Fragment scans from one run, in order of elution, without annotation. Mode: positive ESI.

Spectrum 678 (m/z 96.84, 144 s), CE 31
mz_values: [69.17, 79.16, 55.16, 67.13, 57.19, 96.95]
intensity_values: [100, 89, 40, 16, 4, 4]

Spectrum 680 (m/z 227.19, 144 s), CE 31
mz_values: [209.16, 100.12, 210.15]
intensity_values: [100, 6, 3]

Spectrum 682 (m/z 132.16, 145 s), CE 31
mz_values: [86.14]
intensity_values: [100]

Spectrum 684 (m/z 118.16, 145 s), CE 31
mz_values: [72.22]
intensity_values: [100]

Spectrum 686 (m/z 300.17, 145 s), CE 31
mz_values: [283.16]
intensity_values: [100]

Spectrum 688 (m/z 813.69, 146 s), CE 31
mz_values: [783.33, 776.14, 758.51, 776.83, 797.49, 801.96, 771.95, 801.10, 759.49, 784.82, 778.73, 804.17, 788.76, 777.82, 784.08, 796.09, 798.36, 741.14]
intensity_values: [100, 88, 84, 47, 39, 34, 28, 28, 27, 27, 26, 24, 22, 22, 18, 17, 16, 16]

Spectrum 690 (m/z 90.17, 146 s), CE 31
mz_values: [72.08, 62.02, 60.90, 59.12, 89.99, 58.11]
intensity_values: [100, 72, 10, 5, 3, 3]

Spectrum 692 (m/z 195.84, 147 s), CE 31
mz_values: [163.91, 153.12, 177.09, 178.07, 151.04, 154.17, 133.06, 152.14, 89.06, 168.20, 179.08]
intensity_values: [100, 9, 8, 8, 5, 5, 4, 3, 3, 2, 2]

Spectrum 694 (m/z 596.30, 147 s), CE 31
mz_values: [460.60, 501.97, 487.92, 525.99, 452.32, 493.13, 489.02, 403.90, 502.98, 479.13, 527.34, 394.68, 443.48, 341.63, 542.42]
intensity_values: [100, 79, 40, 24, 18, 10, 7, 7, 6, 3, 3, 3, 3, 2, 2]

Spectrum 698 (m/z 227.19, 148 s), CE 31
mz_values: [209.16, 100.16, 210.27, 117.13]
intensity_values: [100, 6, 2, 2]

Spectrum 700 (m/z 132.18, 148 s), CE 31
mz_values: [86.24]
intensity_values: [100]

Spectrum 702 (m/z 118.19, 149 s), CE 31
mz_values: [72.09]
intensity_values: [100]

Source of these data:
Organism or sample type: Rattus norvegicus
MS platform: Thermo Q Exactive Orbitrap
Study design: Study of cerebral metabolite pools in rat brain after acute cocaine injection and after withdrawal following repeated cocaine, compared with controls.
Sample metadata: material: brain tissue; method: positive mode, reversed phase C18-PFP; chromatography: Reversed phase; ACE Excel 2 C18-PFP (100 x 2.1mm, 2um)
Data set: Cocaine administration and withdrawal
Repository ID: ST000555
